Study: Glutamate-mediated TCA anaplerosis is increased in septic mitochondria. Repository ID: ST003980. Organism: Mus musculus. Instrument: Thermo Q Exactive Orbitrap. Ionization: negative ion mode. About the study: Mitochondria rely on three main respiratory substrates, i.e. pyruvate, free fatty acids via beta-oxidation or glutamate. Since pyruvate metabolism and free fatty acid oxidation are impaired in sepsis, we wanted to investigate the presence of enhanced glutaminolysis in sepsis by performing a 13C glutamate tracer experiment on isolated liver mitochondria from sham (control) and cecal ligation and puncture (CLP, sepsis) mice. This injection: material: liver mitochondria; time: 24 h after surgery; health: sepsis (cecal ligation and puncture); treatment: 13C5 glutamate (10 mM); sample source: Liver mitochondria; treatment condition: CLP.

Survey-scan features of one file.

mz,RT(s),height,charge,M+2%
214.146,1465,2.3e5,-,-
227.130,1466,1.1e6,1,-
300.255,1466,2.5e6,1,-
157.087,1467,4.7e5,1,-
358.261,1467,3.8e5,1,-
241.107,1470,2.5e6,-,-
216.161,1470,1.8e6,-,-
127.002,1470,1.1e6,-,-
263.013,1470,4.4e5,-,-
230.177,1472,4.6e5,1,-
139.077,1472,5.2e6,-,-
181.010,1473,2.3e5,-,-
345.017,1474,5.2e5,-,-
217.145,1475,7.0e5,1,-
206.119,1475,2.6e5,-,-
242.177,1476,1.2e6,1,-
129.092,1477,6.5e5,1,-
284.252,1477,2.5e5,-,-
324.144,1478,8.2e5,1,-
170.156,1478,9.1e5,1,-
366.264,1479,3.5e6,1,2
448.267,1479,8.3e5,-,-
144.103,1479,4.9e5,-,-
494.336,1479,3.5e5,-,-
569.528,1479,2.6e5,1,-
513.429,1479,2.4e5,1,-
208.135,1479,7.7e5,1,-
139.077,1481,4.1e6,-,-
297.219,1481,4.0e5,1,-
284.267,1481,2.9e5,1,-
446.387,1481,2.2e5,-,-
241.157,1482,4.2e5,1,-
139.077,1483,4.4e6,-,-
300.255,1483,2.4e6,1,-
353.282,1483,9.2e5,1,-
142.124,1484,1.2e6,1,-
169.124,1484,3.2e5,1,-
223.096,1485,6.3e5,1,-
223.146,1485,4.6e5,1,-
274.203,1485,1.2e6,1,-
